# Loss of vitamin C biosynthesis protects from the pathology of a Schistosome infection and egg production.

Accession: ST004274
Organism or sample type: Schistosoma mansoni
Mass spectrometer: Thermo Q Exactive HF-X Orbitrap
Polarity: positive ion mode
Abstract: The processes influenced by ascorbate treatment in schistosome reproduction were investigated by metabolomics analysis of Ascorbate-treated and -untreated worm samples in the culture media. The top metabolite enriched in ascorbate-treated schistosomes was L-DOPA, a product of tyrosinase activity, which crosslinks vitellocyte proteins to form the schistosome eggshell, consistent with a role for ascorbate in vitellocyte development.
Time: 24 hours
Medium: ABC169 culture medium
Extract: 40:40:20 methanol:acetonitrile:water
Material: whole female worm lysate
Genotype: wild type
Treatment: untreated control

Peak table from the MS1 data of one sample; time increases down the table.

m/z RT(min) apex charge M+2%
132.073 5.27 1.0e6 - -
225.383 5.29 1.6e6 - -
87.100 5.29 1.6e6 - -
237.171 5.29 5.7e5 - -
491.303 5.31 2.3e6 - -
140.099 5.31 6.2e5 - -
257.080 5.33 7.5e5 - -
77.824 5.35 5.7e5 - -
462.145 5.37 9.5e5 - -
371.100 5.37 7.1e5 - -
208.990 5.38 6.7e5 - -
77.880 5.38 6.3e5 - -
225.380 5.40 1.6e6 - -
117.035 5.40 1.2e6 - -
236.162 5.40 1.2e6 - -
118.440 5.40 9.4e5 - -
300.469 5.40 8.0e5 - -
77.869 5.40 5.9e5 - -
77.847 5.40 5.3e5 - -
235.231 5.42 1.2e6 - -
117.734 5.42 1.2e6 - -
117.034 5.42 1.2e6 - -
132.104 5.44 2.4e6 - -
151.061 5.50 9.1e5 - -
104.053 5.52 1.2e6 - -
222.054 5.52 5.4e5 - -
177.134 5.52 4.3e5 - -
309.126 5.54 1.5e6 - -
299.042 5.54 1.1e6 - -
102.055 5.54 1.0e6 - -
283.069 5.54 1.0e6 - -
138.055 5.54 9.6e5 - -
206.991 5.54 6.2e5 - -
258.021 5.54 4.5e5 - -
395.030 5.54 3.8e5 - -
541.113 5.55 7.1e5 - -
74.060 5.57 6.3e5 - -
543.111 5.57 5.4e5 - -
318.078 5.59 7.0e5 - -
521.167 5.59 4.2e5 - -
214.090 5.59 3.8e5 - -
77.813 5.59 3.5e5 - -
370.199 5.61 1.4e6 - -
279.058 5.61 1.3e6 - -
302.101 5.61 8.2e5 - -
222.055 5.61 5.9e5 - -
539.116 5.63 1.4e6 - -
302.113 5.63 1.3e6 - -
499.172 5.63 5.9e5 - -
501.169 5.63 4.0e5 - -
239.047 5.63 3.8e5 - -
265.101 5.63 3.7e5 - -
388.156 5.67 1.9e6 - -
225.384 5.67 9.3e5 - -
975.381 5.69 2.1e6 - -
479.209 5.69 2.0e6 - -
236.084 5.69 8.9e5 - -
152.054 5.69 7.9e5 - -
977.381 5.69 5.5e5 - -
238.598 5.69 3.6e5 - -
81.045 5.69 3.6e5 - -
753.255 5.71 1.4e6 - -
503.199 5.71 9.7e5 - -
501.180 5.71 8.3e5 - -
477.396 5.71 6.8e5 - -
119.299 5.71 6.2e5 - -
113.107 5.71 4.6e5 - -
157.133 5.71 3.0e5 - -
152.037 5.72 1.2e6 - -
242.186 5.72 9.5e5 - -
237.090 5.72 8.6e5 - -
517.155 5.72 5.5e5 - -
734.274 5.72 4.1e5 - -
500.188 5.74 1.9e6 - -
221.095 5.74 1.6e6 - -
238.135 5.74 1.4e6 - -
240.082 5.74 9.6e5 - -
976.383 5.74 9.6e5 - -
298.162 5.74 9.2e5 - -
119.301 5.74 5.9e5 - -
99.092 5.74 4.8e5 - -
265.102 5.74 4.5e5 - -
97.076 5.74 4.2e5 - -
77.869 5.74 3.9e5 - -
125.071 5.74 3.5e5 - -
195.079 5.74 3.2e5 - -
77.846 5.74 2.7e5 - -
953.399 5.76 1.1e6 1 -
482.227 5.76 4.3e5 - -
77.881 5.76 2.6e5 - -
130.049 5.78 1.3e6 - -
516.162 5.78 5.1e5 - -
124.087 5.78 4.8e5 - -
127.050 5.80 1.6e6 - -
139.050 5.80 1.1e6 - -
244.128 5.80 1.0e6 - -
213.123 5.80 1.0e6 - -
482.190 5.80 1.0e6 - -
443.194 5.80 9.1e5 - -
360.178 5.80 8.2e5 - -
230.113 5.80 6.1e5 - -
261.143 5.80 5.6e5 - -
272.124 5.80 4.1e5 - -
120.065 5.80 4.1e5 - -
499.240 5.80 3.3e5 - -
144.080 5.80 2.9e5 - -
450.192 5.82 2.2e6 1 -
171.112 5.82 1.2e6 - -
146.060 5.82 5.2e5 - -
230.139 5.82 4.3e5 - -
159.091 5.82 2.6e5 - -
109.076 5.82 2.4e5 - -
214.090 5.84 1.7e6 - -
170.092 5.84 4.1e5 - -
760.582 5.84 4.1e5 - -
198.088 5.84 3.9e5 - -
212.152 5.84 3.9e5 - -
118.100 5.84 1.5e5 - -
244.092 5.86 1.4e6 - -
247.128 5.86 4.5e5 - -
104.070 5.87 2.3e6 - -
122.081 5.87 2.2e6 - -
146.117 5.87 1.1e6 - -
204.086 5.87 4.4e5 - -
194.084 5.87 3.3e5 - -
267.119 5.87 2.1e5 - -
186.075 5.87 1.9e5 - -
190.012 5.89 5.0e5 - -
472.173 5.89 2.9e5 - -
144.065 5.89 2.6e5 - -
713.064 5.91 3.0e5 - -
146.118 5.91 2.5e5 - -
171.113 5.93 4.4e5 - -
782.566 5.93 4.3e5 - -
322.186 5.93 3.1e5 - -
146.081 5.93 2.3e5 - -
327.157 5.95 2.5e6 - -
212.097 5.95 7.5e5 - -
166.053 5.95 5.6e5 - -
810.597 5.95 4.6e5 1 -
204.134 5.95 4.4e5 - -
86.060 5.95 3.7e5 - -
118.070 5.95 2.4e5 - -
265.090 5.95 2.4e5 - -
76.039 5.95 1.7e5 - -
362.083 5.97 4.6e5 - -
711.067 5.97 3.7e5 - -
212.153 5.97 3.5e5 - -
118.122 5.97 3.2e5 - -
117.109 5.97 2.6e5 - -
808.582 5.97 2.4e5 - -
270.147 5.97 2.4e5 - -
113.071 5.97 2.2e5 - -
212.101 5.99 7.5e5 - -
281.064 5.99 4.3e5 - -
102.091 5.99 2.7e5 - -
99.055 6.01 3.6e5 - -
252.048 6.01 2.5e5 - -
72.081 6.03 1.3e6 - -
114.091 6.03 8.2e5 - -
154.026 6.03 4.4e5 - -
429.086 6.03 2.6e5 - -
286.104 6.03 2.5e5 - -
231.133 6.05 1.2e6 1 -
221.083 6.05 2.6e5 - -
130.086 6.06 7.1e5 - -
129.102 6.06 5.6e5 - -
205.097 6.06 5.5e5 - -
247.166 6.06 3.8e5 - -
126.054 6.06 3.4e5 - -
296.064 6.06 2.1e5 - -
234.076 6.08 1.0e6 - -
194.047 6.08 4.3e5 - -
114.066 6.08 4.0e5 - -
202.179 6.08 3.9e5 - -
80.948 6.08 3.1e5 - -
76.039 6.08 2.2e5 - -
309.125 6.10 1.1e6 1 -
160.034 6.10 9.2e5 - -
468.179 6.10 2.3e5 - -
115.742 6.12 1.1e6 - -
116.400 6.12 1.0e6 - -
86.060 6.12 2.1e5 - -
116.066 6.14 2.2e6 - -
271.142 6.14 3.7e5 - -
96.922 6.14 3.0e5 - -
176.139 6.16 1.0e6 - -
375.097 6.16 4.7e5 - -
80.049 6.20 7.6e5 - -
84.064 6.20 2.7e5 - -
111.055 6.22 3.2e5 - -
157.097 6.25 2.1e6 - -
288.202 6.25 7.5e5 - -
268.103 6.25 5.4e5 - -
152.056 6.25 4.0e5 - -
778.512 6.25 2.6e5 - -
117.109 6.27 7.7e5 - -
115.045 6.27 7.6e5 - -
73.084 6.27 4.1e5 - -
384.143 6.27 3.6e5 - -
